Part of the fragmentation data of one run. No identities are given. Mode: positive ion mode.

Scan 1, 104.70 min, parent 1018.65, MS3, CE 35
| m/z | rel. int. |
|---|---|
| 447.329 | 211 |
| 465.065 | 111 |
| 560.313 | 157 |
| 578.257 | 212 |
| 621.582 | 132 |
| 659.350 | 242 |
| 667.505 | 999 |
| 677.189 | 206 |
| 695.739 | 126 |
| 746.397 | 112 |
| 774.486 | 385 |
| 790.468 | 263 |
| 859.481 | 440 |
| 887.518 | 400 |
| 905.829 | 244 |
| 919.658 | 214 |
| 1000.143 | 115 |
| 1000.760 | 680 |

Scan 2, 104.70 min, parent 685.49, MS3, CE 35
| m/z | rel. int. |
|---|---|
| 326.217 | 105 |
| 328.268 | 101 |
| 342.079 | 116 |
| 360.198 | 182 |
| 395.243 | 301 |
| 413.321 | 120 |
| 423.139 | 298 |
| 441.315 | 999 |
| 455.214 | 260 |
| 459.254 | 78 |
| 469.513 | 62 |
| 508.249 | 266 |
| 509.332 | 90 |
| 526.438 | 155 |
| 536.235 | 340 |
| 554.261 | 772 |
| 572.112 | 64 |
| 667.493 | 345 |

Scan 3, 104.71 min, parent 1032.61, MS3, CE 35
| m/z | rel. int. |
|---|---|
| 546.809 | 88 |
| 574.291 | 237 |
| 591.898 | 160 |
| 667.596 | 999 |
| 673.532 | 402 |
| 691.269 | 120 |
| 708.908 | 155 |
| 745.664 | 177 |
| 788.458 | 146 |
| 803.602 | 161 |
| 804.505 | 136 |
| 856.493 | 130 |
| 873.647 | 137 |
| 901.520 | 332 |
| 919.651 | 282 |
| 979.370 | 106 |
| 1004.518 | 112 |
| 1014.743 | 305 |

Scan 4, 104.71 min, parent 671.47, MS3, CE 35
| m/z | rel. int. |
|---|---|
| 229.237 | 73 |
| 281.024 | 102 |
| 292.393 | 70 |
| 326.071 | 63 |
| 328.151 | 78 |
| 381.284 | 81 |
| 423.355 | 75 |
| 427.222 | 388 |
| 441.240 | 999 |
| 451.545 | 98 |
| 459.291 | 115 |
| 512.350 | 101 |
| 522.345 | 77 |
| 540.444 | 212 |
| 554.375 | 424 |
| 608.495 | 98 |
| 635.290 | 107 |
| 653.406 | 357 |

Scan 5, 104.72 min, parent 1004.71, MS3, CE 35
| m/z | rel. int. |
|---|---|
| 433.363 | 126 |
| 540.466 | 224 |
| 582.125 | 163 |
| 607.299 | 116 |
| 635.248 | 118 |
| 645.982 | 101 |
| 653.534 | 999 |
| 659.326 | 429 |
| 667.822 | 183 |
| 732.211 | 205 |
| 776.631 | 168 |
| 778.714 | 111 |
| 873.305 | 261 |
| 891.646 | 311 |
| 905.200 | 110 |
| 919.549 | 330 |
| 941.372 | 105 |
| 986.716 | 522 |

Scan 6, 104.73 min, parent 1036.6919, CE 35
| m/z | rel. int. |
|---|---|
| 441.325 | 80 |
| 465.236 | 46 |
| 536.318 | 49 |
| 554.191 | 64 |
| 578.414 | 53 |
| 596.404 | 152 |
| 667.447 | 121 |
| 671.549 | 56 |
| 677.481 | 79 |
| 685.444 | 999 |
| 695.482 | 130 |
| 792.430 | 74 |
| 808.542 | 114 |
| 810.388 | 51 |
| 877.514 | 124 |
| 905.540 | 182 |
| 923.592 | 251 |
| 1018.688 | 587 |

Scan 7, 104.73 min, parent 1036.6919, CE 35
| m/z | rel. int. |
|---|---|
| 441.357 | 113 |
| 483.170 | 99 |
| 554.360 | 121 |
| 596.313 | 210 |
| 667.502 | 92 |
| 677.395 | 80 |
| 685.414 | 999 |
| 686.538 | 192 |
| 695.402 | 146 |
| 792.300 | 97 |
| 808.499 | 100 |
| 877.379 | 134 |
| 878.453 | 76 |
| 905.597 | 188 |
| 923.527 | 212 |
| 924.566 | 84 |
| 1018.562 | 499 |
| 1019.694 | 209 |

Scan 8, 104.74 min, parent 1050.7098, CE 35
| m/z | rel. int. |
|---|---|
| 441.276 | 104 |
| 497.240 | 81 |
| 554.368 | 80 |
| 610.296 | 138 |
| 667.583 | 115 |
| 685.439 | 999 |
| 691.441 | 63 |
| 699.565 | 167 |
| 709.431 | 143 |
| 806.591 | 73 |
| 822.525 | 119 |
| 824.406 | 53 |
| 891.579 | 129 |
| 901.546 | 69 |
| 919.552 | 256 |
| 937.641 | 208 |
| 1022.580 | 55 |
| 1032.581 | 565 |

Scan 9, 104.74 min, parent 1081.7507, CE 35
| m/z | rel. int. |
|---|---|
| 671.726 | 159 |
| 712.347 | 135 |
| 721.695 | 110 |
| 729.566 | 117 |
| 730.331 | 237 |
| 738.333 | 115 |
| 835.975 | 121 |
| 840.777 | 122 |
| 912.208 | 96 |
| 920.716 | 124 |
| 937.585 | 109 |
| 949.546 | 135 |
| 1022.657 | 783 |
| 1023.705 | 378 |
| 1036.390 | 169 |
| 1049.894 | 230 |
| 1062.686 | 999 |
| 1063.631 | 988 |

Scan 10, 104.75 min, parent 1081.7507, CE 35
| m/z | rel. int. |
|---|---|
| 572.344 | 102 |
| 642.305 | 77 |
| 685.223 | 53 |
| 703.516 | 999 |
| 741.344 | 73 |
| 838.454 | 122 |
| 854.564 | 55 |
| 923.630 | 91 |
| 924.552 | 59 |
| 951.318 | 171 |
| 965.144 | 49 |
| 969.252 | 115 |
| 969.859 | 192 |
| 1046.719 | 122 |
| 1050.557 | 84 |
| 1054.734 | 50 |
| 1063.910 | 245 |
| 1064.741 | 428 |

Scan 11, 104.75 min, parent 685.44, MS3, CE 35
| m/z | rel. int. |
|---|---|
| 227.090 | 140 |
| 228.999 | 105 |
| 296.181 | 109 |
| 328.054 | 91 |
| 342.035 | 169 |
| 360.147 | 135 |
| 395.340 | 146 |
| 423.100 | 219 |
| 441.366 | 999 |
| 455.207 | 240 |
| 459.413 | 162 |
| 508.170 | 256 |
| 509.306 | 125 |
| 536.256 | 288 |
| 554.372 | 549 |
| 572.297 | 91 |
| 639.439 | 87 |
| 667.578 | 400 |

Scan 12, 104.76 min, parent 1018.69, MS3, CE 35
| m/z | rel. int. |
|---|---|
| 447.318 | 145 |
| 554.150 | 213 |
| 560.324 | 183 |
| 578.447 | 166 |
| 653.251 | 269 |
| 659.277 | 653 |
| 667.498 | 999 |
| 677.509 | 247 |
| 773.995 | 143 |
| 774.596 | 241 |
| 790.515 | 198 |
| 859.290 | 201 |
| 860.295 | 168 |
| 887.455 | 813 |
| 902.475 | 168 |
| 905.455 | 420 |
| 931.580 | 146 |
| 1000.676 | 759 |

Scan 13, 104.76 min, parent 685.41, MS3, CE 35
| m/z | rel. int. |
|---|---|
| 226.992 | 204 |
| 342.076 | 198 |
| 359.905 | 88 |
| 395.243 | 221 |
| 413.174 | 155 |
| 423.076 | 543 |
| 441.257 | 999 |
| 455.213 | 131 |
| 459.217 | 220 |
| 508.319 | 322 |
| 509.368 | 196 |
| 526.345 | 119 |
| 536.300 | 329 |
| 554.360 | 662 |
| 568.485 | 134 |
| 622.677 | 94 |
| 649.108 | 147 |
| 667.473 | 254 |

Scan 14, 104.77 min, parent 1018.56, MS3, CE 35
| m/z | rel. int. |
|---|---|
| 420.309 | 355 |
| 483.423 | 308 |
| 536.175 | 406 |
| 631.621 | 167 |
| 653.502 | 241 |
| 659.379 | 322 |
| 659.985 | 380 |
| 667.589 | 626 |
| 774.410 | 531 |
| 790.085 | 331 |
| 808.581 | 162 |
| 859.440 | 977 |
| 887.547 | 435 |
| 903.705 | 164 |
| 905.402 | 793 |
| 919.677 | 170 |
| 990.648 | 226 |
| 1000.779 | 999 |

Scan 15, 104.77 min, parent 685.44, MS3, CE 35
| m/z | rel. int. |
|---|---|
| 227.165 | 119 |
| 328.148 | 273 |
| 341.974 | 102 |
| 360.293 | 99 |
| 395.263 | 202 |
| 396.170 | 90 |
| 413.284 | 94 |
| 423.069 | 407 |
| 441.361 | 999 |
| 455.353 | 295 |
| 459.291 | 267 |
| 508.122 | 276 |
| 509.256 | 91 |
| 526.414 | 174 |
| 536.276 | 249 |
| 554.416 | 520 |
| 639.579 | 73 |
| 667.478 | 364 |

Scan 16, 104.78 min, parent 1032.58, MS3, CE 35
| m/z | rel. int. |
|---|---|
| 461.583 | 126 |
| 478.918 | 254 |
| 554.438 | 174 |
| 574.077 | 179 |
| 592.073 | 162 |
| 667.462 | 999 |
| 673.406 | 168 |
| 691.291 | 171 |
| 788.365 | 186 |
| 789.094 | 129 |
| 804.455 | 375 |
| 822.221 | 187 |
| 873.541 | 193 |
| 901.555 | 435 |
| 919.635 | 745 |
| 933.602 | 122 |
| 1004.916 | 225 |
| 1014.557 | 341 |

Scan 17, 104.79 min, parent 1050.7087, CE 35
| m/z | rel. int. |
|---|---|
| 441.345 | 88 |
| 497.278 | 82 |
| 554.333 | 101 |
| 592.344 | 57 |
| 610.424 | 136 |
| 667.523 | 81 |
| 685.424 | 999 |
| 691.460 | 75 |
| 699.428 | 131 |
| 709.440 | 90 |
| 806.515 | 79 |
| 822.484 | 119 |
| 891.498 | 152 |
| 901.536 | 54 |
| 919.481 | 231 |
| 937.552 | 213 |
| 1032.117 | 67 |
| 1032.734 | 535 |

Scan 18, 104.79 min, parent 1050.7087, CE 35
| m/z | rel. int. |
|---|---|
| 441.386 | 89 |
| 554.352 | 102 |
| 592.349 | 66 |
| 610.339 | 147 |
| 667.473 | 95 |
| 685.458 | 999 |
| 686.556 | 173 |
| 699.382 | 87 |
| 709.400 | 133 |
| 806.487 | 84 |
| 822.664 | 95 |
| 891.454 | 139 |
| 919.518 | 281 |
| 920.646 | 71 |
| 937.536 | 175 |
| 1022.735 | 65 |
| 1032.611 | 533 |
| 1033.634 | 208 |

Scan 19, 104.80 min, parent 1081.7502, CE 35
| m/z | rel. int. |
|---|---|
| 498.171 | 272 |
| 540.256 | 293 |
| 567.637 | 105 |
| 604.633 | 232 |
| 659.516 | 349 |
| 664.458 | 84 |
| 691.962 | 239 |
| 712.737 | 354 |
| 739.723 | 142 |
| 783.498 | 196 |
| 1019.716 | 183 |
| 1045.416 | 145 |
| 1063.459 | 999 |
| 1064.105 | 64 |

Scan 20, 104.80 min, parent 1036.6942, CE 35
| m/z | rel. int. |
|---|---|
| 441.259 | 112 |
| 554.321 | 117 |
| 596.322 | 153 |
| 597.264 | 123 |
| 667.489 | 104 |
| 671.472 | 246 |
| 685.414 | 999 |
| 686.499 | 620 |
| 695.431 | 165 |
| 696.485 | 155 |
| 809.532 | 117 |
| 878.467 | 187 |
| 905.450 | 259 |
| 906.489 | 215 |
| 923.703 | 218 |
| 924.703 | 231 |
| 1018.583 | 429 |
| 1019.679 | 740 |

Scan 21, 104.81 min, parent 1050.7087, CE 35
| m/z | rel. int. |
|---|---|
| 441.244 | 119 |
| 555.457 | 97 |
| 610.331 | 139 |
| 611.331 | 171 |
| 668.486 | 119 |
| 685.453 | 623 |
| 686.450 | 999 |
| 687.538 | 109 |
| 700.601 | 98 |
| 709.575 | 92 |
| 710.444 | 131 |
| 823.583 | 165 |
| 892.494 | 212 |
| 920.526 | 331 |
| 937.746 | 93 |
| 938.569 | 293 |
| 1033.600 | 849 |
| 1034.690 | 130 |

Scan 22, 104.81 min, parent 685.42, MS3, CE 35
| m/z | rel. int. |
|---|---|
| 227.151 | 104 |
| 342.095 | 95 |
| 360.180 | 68 |
| 395.279 | 199 |
| 423.143 | 318 |
| 441.259 | 999 |
| 455.187 | 181 |
| 459.360 | 119 |
| 508.218 | 203 |
| 509.388 | 80 |
| 526.385 | 150 |
| 536.234 | 317 |
| 554.384 | 451 |
| 568.363 | 125 |
| 572.384 | 76 |
| 621.837 | 68 |
| 666.901 | 90 |
| 667.544 | 316 |

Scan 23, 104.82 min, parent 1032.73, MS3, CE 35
| m/z | rel. int. |
|---|---|
| 423.265 | 141 |
| 461.361 | 234 |
| 574.411 | 316 |
| 592.532 | 204 |
| 610.341 | 262 |
| 649.363 | 209 |
| 667.570 | 999 |
| 673.360 | 566 |
| 691.394 | 321 |
| 788.431 | 253 |
| 873.484 | 528 |
| 901.427 | 370 |
| 902.049 | 192 |
| 919.522 | 494 |
| 933.546 | 185 |
| 945.854 | 157 |
| 1004.696 | 175 |
| 1014.626 | 541 |

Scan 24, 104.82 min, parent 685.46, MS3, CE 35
| m/z | rel. int. |
|---|---|
| 227.161 | 151 |
| 229.116 | 103 |
| 325.884 | 112 |
| 328.223 | 123 |
| 342.152 | 106 |
| 395.136 | 216 |
| 423.229 | 245 |
| 441.298 | 999 |
| 455.185 | 225 |
| 459.353 | 112 |
| 508.160 | 367 |
| 509.245 | 131 |
| 526.345 | 159 |
| 536.216 | 306 |
| 554.420 | 862 |
| 568.387 | 129 |
| 572.368 | 173 |
| 667.482 | 376 |

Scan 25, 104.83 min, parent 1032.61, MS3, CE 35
| m/z | rel. int. |
|---|---|
| 461.318 | 431 |
| 479.343 | 293 |
| 550.576 | 346 |
| 554.540 | 267 |
| 667.634 | 889 |
| 673.392 | 794 |
| 785.351 | 383 |
| 788.358 | 639 |
| 804.564 | 999 |
| 821.711 | 293 |
| 822.446 | 361 |
| 872.508 | 303 |
| 887.308 | 285 |
| 898.695 | 268 |
| 901.305 | 660 |
| 919.423 | 275 |
| 945.554 | 248 |
| 1014.565 | 816 |

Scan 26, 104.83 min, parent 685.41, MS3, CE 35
| m/z | rel. int. |
|---|---|
| 226.880 | 161 |
| 324.083 | 141 |
| 328.247 | 189 |
| 342.096 | 157 |
| 395.273 | 95 |
| 413.259 | 92 |
| 423.236 | 126 |
| 441.404 | 999 |
| 459.234 | 176 |
| 473.220 | 114 |
| 508.164 | 253 |
| 526.489 | 118 |
| 536.249 | 229 |
| 554.256 | 600 |
| 568.443 | 116 |
| 631.700 | 132 |
| 639.440 | 88 |
| 667.529 | 334 |

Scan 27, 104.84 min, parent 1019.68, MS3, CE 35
| m/z | rel. int. |
|---|---|
| 561.279 | 725 |
| 579.377 | 505 |
| 597.520 | 421 |
| 654.342 | 822 |
| 659.532 | 444 |
| 660.534 | 408 |
| 667.584 | 999 |
| 668.391 | 679 |
| 695.350 | 503 |
| 789.836 | 428 |
| 790.779 | 434 |
| 791.545 | 531 |
| 819.974 | 399 |
| 860.669 | 688 |
| 906.474 | 820 |
| 932.490 | 578 |
| 991.511 | 385 |
| 1001.541 | 927 |

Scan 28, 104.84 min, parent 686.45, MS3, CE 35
| m/z | rel. int. |
|---|---|
| 227.025 | 194 |
| 343.140 | 181 |
| 395.018 | 188 |
| 423.262 | 216 |
| 424.242 | 261 |
| 441.272 | 999 |
| 442.297 | 606 |
| 455.125 | 140 |
| 456.259 | 236 |
| 508.184 | 154 |
| 509.361 | 240 |
| 526.436 | 160 |
| 527.174 | 223 |
| 537.170 | 228 |
| 554.307 | 311 |
| 555.427 | 581 |
| 573.452 | 134 |
| 668.505 | 386 |

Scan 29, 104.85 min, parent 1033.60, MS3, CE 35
| m/z | rel. int. |
|---|---|
| 438.006 | 160 |
| 461.752 | 321 |
| 462.380 | 219 |
| 575.503 | 259 |
| 667.361 | 168 |
| 668.480 | 999 |
| 674.475 | 352 |
| 789.915 | 210 |
| 807.552 | 263 |
| 823.500 | 163 |
| 874.647 | 281 |
| 902.482 | 398 |
| 918.968 | 243 |
| 920.453 | 661 |
| 987.382 | 157 |
| 988.881 | 231 |
| 1005.823 | 262 |
| 1015.595 | 669 |

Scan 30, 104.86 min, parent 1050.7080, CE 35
| m/z | rel. int. |
|---|---|
| 441.317 | 85 |
| 497.210 | 59 |
| 536.190 | 55 |
| 554.295 | 91 |
| 610.348 | 135 |
| 667.491 | 86 |
| 685.412 | 999 |
| 686.488 | 91 |
| 691.374 | 65 |
| 699.446 | 57 |
| 709.393 | 120 |
| 806.430 | 81 |
| 822.556 | 103 |
| 891.520 | 114 |
| 919.493 | 216 |
| 937.539 | 178 |
| 1032.628 | 552 |
| 1033.584 | 67 |

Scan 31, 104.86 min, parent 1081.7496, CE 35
| m/z | rel. int. |
|---|---|
| 437.215 | 276 |
| 446.466 | 323 |
| 479.499 | 252 |
| 655.391 | 140 |
| 677.507 | 208 |
| 683.396 | 150 |
| 738.652 | 207 |
| 770.415 | 138 |
| 783.049 | 340 |
| 913.629 | 197 |
| 981.458 | 155 |
| 983.963 | 200 |
| 989.164 | 236 |
| 1022.383 | 499 |
| 1023.058 | 132 |
| 1045.992 | 162 |
| 1062.866 | 999 |
| 1063.824 | 783 |

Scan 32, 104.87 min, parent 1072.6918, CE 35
| m/z | rel. int. |
|---|---|
| 391.361 | 55 |
| 463.322 | 194 |
| 481.466 | 40 |
| 594.462 | 161 |
| 685.657 | 45 |
| 707.546 | 618 |
| 721.592 | 46 |
| 730.647 | 28 |
| 756.633 | 141 |
| 828.593 | 999 |
| 846.621 | 53 |
| 929.665 | 34 |
| 941.627 | 31 |
| 959.687 | 516 |
| 974.777 | 35 |
| 1000.782 | 242 |
| 1044.738 | 135 |
| 1054.767 | 120 |

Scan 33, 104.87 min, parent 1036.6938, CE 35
| m/z | rel. int. |
|---|---|
| 441.196 | 173 |
| 483.141 | 156 |
| 596.408 | 242 |
| 597.409 | 199 |
| 671.504 | 513 |
| 672.527 | 383 |
| 685.417 | 912 |
| 686.521 | 717 |
| 695.328 | 282 |
| 696.417 | 164 |
| 877.463 | 172 |
| 878.567 | 294 |
| 905.380 | 228 |
| 906.478 | 420 |
| 923.576 | 262 |
| 924.568 | 376 |
| 1018.591 | 529 |
| 1019.635 | 999 |

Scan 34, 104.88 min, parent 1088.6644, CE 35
| m/z | rel. int. |
|---|---|
| 479.215 | 86 |
| 610.581 | 63 |
| 723.530 | 537 |
| 737.522 | 45 |
| 746.592 | 40 |
| 772.574 | 119 |
| 816.702 | 46 |
| 844.504 | 999 |
| 862.663 | 45 |
| 957.694 | 31 |
| 975.568 | 397 |
| 990.808 | 50 |
| 1000.828 | 33 |
| 1016.755 | 215 |
| 1044.909 | 34 |
| 1060.138 | 31 |
| 1060.779 | 118 |
| 1070.743 | 116 |

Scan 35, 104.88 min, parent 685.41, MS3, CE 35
| m/z | rel. int. |
|---|---|
| 226.941 | 84 |
| 328.210 | 107 |
| 342.213 | 126 |
| 360.266 | 133 |
| 395.156 | 206 |
| 413.227 | 105 |
| 423.055 | 201 |
| 441.349 | 999 |
| 455.227 | 209 |
| 459.281 | 193 |
| 508.113 | 253 |
| 526.378 | 135 |
| 536.445 | 254 |
| 550.339 | 94 |
| 554.387 | 560 |
| 568.309 | 72 |
| 572.399 | 120 |
| 667.531 | 434 |

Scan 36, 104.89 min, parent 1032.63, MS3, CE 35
| m/z | rel. int. |
|---|---|
| 441.812 | 64 |
| 562.559 | 110 |
| 592.403 | 171 |
| 608.858 | 71 |
| 667.555 | 999 |
| 673.322 | 679 |
| 677.593 | 75 |
| 691.486 | 68 |
| 709.475 | 71 |
| 774.299 | 102 |
| 788.588 | 168 |
| 804.678 | 230 |
| 822.546 | 95 |
| 901.634 | 197 |
| 915.323 | 86 |
| 919.365 | 99 |
| 945.906 | 99 |
| 1014.709 | 485 |

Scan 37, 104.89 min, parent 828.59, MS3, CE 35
| m/z | rel. int. |
|---|---|
| 365.282 | 29 |
| 391.358 | 194 |
| 463.285 | 642 |
| 477.437 | 28 |
| 667.686 | 57 |
| 685.617 | 64 |
| 695.451 | 29 |
| 713.405 | 45 |
| 730.637 | 121 |
| 740.752 | 74 |
| 756.685 | 999 |
| 784.774 | 44 |
| 810.628 | 56 |

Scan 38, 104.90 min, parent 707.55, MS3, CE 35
| m/z | rel. int. |
|---|---|
| 365.333 | 39 |
| 382.370 | 22 |
| 391.475 | 171 |
| 463.375 | 999 |
| 481.359 | 130 |
| 548.716 | 25 |
| 594.446 | 722 |

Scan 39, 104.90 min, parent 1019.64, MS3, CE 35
| m/z | rel. int. |
|---|---|
| 596.390 | 502 |
| 654.514 | 392 |
| 659.042 | 279 |
| 660.379 | 324 |
| 667.304 | 999 |
| 668.412 | 293 |
| 774.540 | 278 |
| 786.672 | 256 |
| 789.656 | 459 |
| 790.983 | 724 |
| 859.667 | 304 |
| 888.596 | 583 |
| 904.320 | 365 |
| 906.391 | 471 |
| 990.865 | 686 |
| 991.799 | 296 |
| 1000.525 | 307 |
| 1001.686 | 762 |

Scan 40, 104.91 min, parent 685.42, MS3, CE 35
| m/z | rel. int. |
|---|---|
| 227.080 | 131 |
| 297.069 | 126 |
| 342.122 | 239 |
| 360.297 | 169 |
| 395.309 | 217 |
| 409.117 | 86 |
| 413.099 | 132 |
| 423.233 | 299 |
| 441.359 | 999 |
| 455.306 | 94 |
| 459.259 | 179 |
| 508.051 | 358 |
| 509.356 | 153 |
| 526.396 | 368 |
| 536.351 | 248 |
| 554.375 | 973 |
| 639.508 | 66 |
| 667.482 | 409 |

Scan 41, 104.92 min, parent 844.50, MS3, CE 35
| m/z | rel. int. |
|---|---|
| 406.942 | 64 |
| 421.339 | 27 |
| 479.249 | 689 |
| 579.491 | 21 |
| 608.205 | 71 |
| 683.660 | 59 |
| 700.723 | 25 |
| 711.739 | 53 |
| 728.578 | 27 |
| 729.552 | 61 |
| 746.712 | 219 |
| 756.603 | 97 |
| 771.507 | 70 |
| 772.619 | 999 |
| 800.471 | 45 |
| 826.336 | 62 |

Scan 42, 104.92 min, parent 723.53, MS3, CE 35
| m/z | rel. int. |
|---|---|
| 293.399 | 27 |
| 479.321 | 999 |
| 497.682 | 27 |
| 511.419 | 25 |
| 592.391 | 25 |
| 610.363 | 967 |
| 677.430 | 47 |

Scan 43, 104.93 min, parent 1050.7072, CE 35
| m/z | rel. int. |
|---|---|
| 441.319 | 96 |
| 554.355 | 76 |
| 592.378 | 61 |
| 610.341 | 158 |
| 667.499 | 77 |
| 685.446 | 999 |
| 686.454 | 166 |
| 691.367 | 71 |
| 699.579 | 59 |
| 709.469 | 140 |
| 806.506 | 58 |
| 822.582 | 78 |
| 891.488 | 113 |
| 919.538 | 154 |
| 920.629 | 63 |
| 937.502 | 153 |
| 1032.615 | 474 |
| 1033.695 | 190 |

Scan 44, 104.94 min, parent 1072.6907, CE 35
| m/z | rel. int. |
|---|---|
| 391.422 | 49 |
| 463.380 | 206 |
| 481.489 | 39 |
| 594.426 | 174 |
| 685.691 | 40 |
| 707.536 | 595 |
| 721.640 | 33 |
| 730.616 | 44 |
| 731.702 | 35 |
| 756.630 | 184 |
| 828.547 | 999 |
| 846.627 | 52 |
| 929.601 | 34 |
| 959.695 | 451 |
| 974.870 | 47 |
| 1000.782 | 249 |
| 1044.734 | 142 |
| 1054.740 | 122 |

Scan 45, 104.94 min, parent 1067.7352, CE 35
| m/z | rel. int. |
|---|---|
| 424.181 | 398 |
| 439.312 | 292 |
| 498.290 | 320 |
| 684.507 | 999 |
| 700.618 | 589 |
| 701.758 | 499 |
| 715.703 | 380 |
| 805.512 | 711 |
| 821.583 | 140 |
| 839.901 | 577 |
| 936.460 | 513 |
| 953.668 | 233 |
| 954.660 | 884 |
| 1016.756 | 308 |
| 1021.615 | 258 |
| 1038.643 | 617 |
| 1048.608 | 264 |
| 1049.589 | 842 |

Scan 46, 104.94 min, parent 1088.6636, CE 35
| m/z | rel. int. |
|---|---|
| 479.445 | 60 |
| 609.779 | 32 |
| 610.473 | 55 |
| 723.483 | 497 |
| 735.539 | 37 |
| 772.573 | 114 |
| 844.477 | 999 |
| 862.715 | 40 |
| 945.879 | 30 |
| 974.609 | 37 |
| 975.665 | 360 |
| 990.839 | 51 |
| 1000.666 | 31 |
| 1016.012 | 43 |
| 1016.797 | 204 |
| 1044.763 | 36 |
| 1060.680 | 181 |
| 1070.824 | 101 |

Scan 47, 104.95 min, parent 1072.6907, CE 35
| m/z | rel. int. |
|---|---|
| 391.306 | 75 |
| 463.296 | 260 |
| 464.282 | 68 |
| 594.426 | 169 |
| 707.528 | 737 |
| 708.646 | 339 |
| 756.710 | 180 |
| 757.648 | 78 |
| 828.588 | 999 |
| 829.600 | 522 |
| 959.674 | 410 |
| 960.740 | 291 |
| 1000.812 | 190 |
| 1001.819 | 160 |
| 1044.747 | 137 |
| 1045.819 | 101 |
| 1054.841 | 101 |
| 1055.757 | 94 |

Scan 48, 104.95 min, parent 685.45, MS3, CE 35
| m/z | rel. int. |
|---|---|
| 227.223 | 102 |
| 328.273 | 82 |
| 342.190 | 111 |
| 360.191 | 64 |
| 395.250 | 198 |
| 423.164 | 287 |
| 441.336 | 999 |
| 455.154 | 195 |
| 459.254 | 149 |
| 508.313 | 209 |
| 509.332 | 71 |
| 526.319 | 97 |
| 536.244 | 158 |
| 554.439 | 589 |
| 572.342 | 82 |
| 639.513 | 88 |
| 649.307 | 75 |
| 667.482 | 353 |

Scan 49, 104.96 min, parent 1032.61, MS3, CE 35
| m/z | rel. int. |
|---|---|
| 396.515 | 120 |
| 479.380 | 107 |
| 491.322 | 130 |
| 574.356 | 117 |
| 591.915 | 358 |
| 667.507 | 999 |
| 673.131 | 270 |
| 690.068 | 149 |
| 709.456 | 264 |
| 774.417 | 119 |
| 788.677 | 441 |
| 802.607 | 107 |
| 803.476 | 407 |
| 873.398 | 368 |
| 901.316 | 367 |
| 916.805 | 113 |
| 919.709 | 254 |
| 1014.657 | 440 |

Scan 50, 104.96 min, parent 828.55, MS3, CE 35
| m/z | rel. int. |
|---|---|
| 375.258 | 32 |
| 391.416 | 152 |
| 463.398 | 715 |
| 477.527 | 50 |
| 667.713 | 72 |
| 685.609 | 29 |
| 713.798 | 28 |
| 730.603 | 127 |
| 740.687 | 64 |
| 756.689 | 999 |
| 784.753 | 48 |
| 810.598 | 72 |

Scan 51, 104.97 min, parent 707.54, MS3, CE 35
| m/z | rel. int. |
|---|---|
| 391.480 | 122 |
| 463.314 | 999 |
| 481.467 | 75 |
| 576.629 | 29 |
| 594.513 | 922 |
| 672.466 | 22 |

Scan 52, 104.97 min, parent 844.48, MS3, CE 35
| m/z | rel. int. |
|---|---|
| 407.348 | 40 |
| 477.337 | 105 |
| 478.416 | 227 |
| 479.364 | 611 |
| 493.408 | 44 |
| 630.666 | 65 |
| 683.482 | 79 |
| 711.596 | 75 |
| 728.712 | 39 |
| 729.601 | 45 |
| 746.592 | 255 |
| 756.171 | 67 |
| 756.816 | 319 |
| 771.999 | 501 |
| 772.695 | 999 |
| 800.322 | 57 |
| 800.972 | 56 |
| 826.361 | 78 |

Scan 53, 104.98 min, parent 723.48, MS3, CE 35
| m/z | rel. int. |
|---|---|
| 253.465 | 38 |
| 406.253 | 23 |
| 477.542 | 134 |
| 478.632 | 229 |
| 479.373 | 999 |
| 497.555 | 30 |
| 564.211 | 60 |
| 592.529 | 98 |
| 610.237 | 889 |
| 704.750 | 27 |

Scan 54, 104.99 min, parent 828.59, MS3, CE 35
| m/z | rel. int. |
|---|---|
| 320.285 | 27 |
| 391.385 | 208 |
| 392.745 | 30 |
| 463.320 | 771 |
| 464.388 | 26 |
| 477.809 | 44 |
| 592.656 | 51 |
| 596.546 | 40 |
| 615.209 | 30 |
| 667.501 | 243 |
| 668.868 | 80 |
| 685.494 | 104 |
| 713.058 | 37 |
| 713.823 | 28 |
| 740.524 | 68 |
| 755.930 | 51 |
| 756.663 | 999 |
| 757.655 | 220 |

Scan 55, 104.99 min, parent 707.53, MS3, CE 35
| m/z | rel. int. |
|---|---|
| 366.231 | 29 |
| 391.293 | 176 |
| 392.332 | 23 |
| 463.303 | 999 |
| 464.324 | 114 |
| 481.384 | 126 |
| 548.685 | 34 |
| 576.283 | 29 |
| 594.458 | 959 |
| 595.593 | 134 |
| 672.731 | 23 |
| 690.703 | 20 |

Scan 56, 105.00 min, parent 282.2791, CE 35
| m/z | rel. int. |
|---|---|
| 135.068 | 39 |
| 136.936 | 23 |
| 148.992 | 46 |
| 151.078 | 25 |
| 156.066 | 28 |
| 163.140 | 47 |
| 165.096 | 31 |
| 166.999 | 25 |
| 170.148 | 22 |
| 177.202 | 40 |
| 184.115 | 27 |
| 191.087 | 31 |
| 198.172 | 25 |
| 212.203 | 45 |
| 226.142 | 40 |
| 247.205 | 683 |
| 265.214 | 999 |

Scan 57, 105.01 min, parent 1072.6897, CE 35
| m/z | rel. int. |
|---|---|
| 391.434 | 51 |
| 463.285 | 191 |
| 481.419 | 51 |
| 594.462 | 143 |
| 685.522 | 63 |
| 707.522 | 643 |
| 721.526 | 73 |
| 731.621 | 41 |
| 756.642 | 167 |
| 828.573 | 999 |
| 846.590 | 80 |
| 929.844 | 46 |
| 941.781 | 41 |
| 959.665 | 460 |
| 974.809 | 43 |
| 1000.761 | 209 |
| 1044.737 | 164 |
| 1054.713 | 114 |

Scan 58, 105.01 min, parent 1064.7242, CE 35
| m/z | rel. int. |
|---|---|
| 455.364 | 200 |
| 479.151 | 72 |
| 568.370 | 139 |
| 592.432 | 124 |
| 610.352 | 175 |
| 681.572 | 158 |
| 699.498 | 999 |
| 705.339 | 104 |
| 707.414 | 77 |
| 723.552 | 152 |
| 820.177 | 73 |
| 836.524 | 87 |
| 838.187 | 94 |
| 905.473 | 129 |
| 915.515 | 70 |
| 933.494 | 246 |
| 951.649 | 181 |
| 1046.615 | 485 |

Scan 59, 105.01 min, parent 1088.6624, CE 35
| m/z | rel. int. |
|---|---|
| 478.332 | 76 |
| 479.309 | 157 |
| 610.520 | 80 |
| 721.534 | 156 |
| 722.671 | 210 |
| 723.625 | 573 |
| 737.563 | 115 |
| 772.624 | 165 |
| 842.711 | 140 |
| 843.887 | 600 |
| 844.629 | 999 |
| 974.871 | 198 |
| 975.713 | 457 |
| 990.738 | 62 |
| 1015.672 | 103 |
| 1016.720 | 275 |
| 1060.850 | 222 |
| 1070.353 | 143 |

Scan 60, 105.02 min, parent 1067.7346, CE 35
| m/z | rel. int. |
|---|---|
| 410.253 | 172 |
| 455.496 | 199 |
| 498.074 | 264 |
| 568.668 | 161 |
| 569.451 | 163 |
| 593.544 | 259 |
| 612.918 | 225 |
| 700.940 | 723 |
| 701.735 | 290 |
| 725.013 | 249 |
| 725.916 | 163 |
| 839.062 | 254 |
| 841.505 | 203 |
| 908.376 | 176 |
| 952.554 | 182 |
| 954.355 | 231 |
| 954.961 | 187 |
| 1049.686 | 999 |

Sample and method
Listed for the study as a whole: food metagenome, blank sample
Mass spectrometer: LTQ-FT (Thermo Fisher Scientific)
This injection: organism: food metagenome; food: Natto
Project: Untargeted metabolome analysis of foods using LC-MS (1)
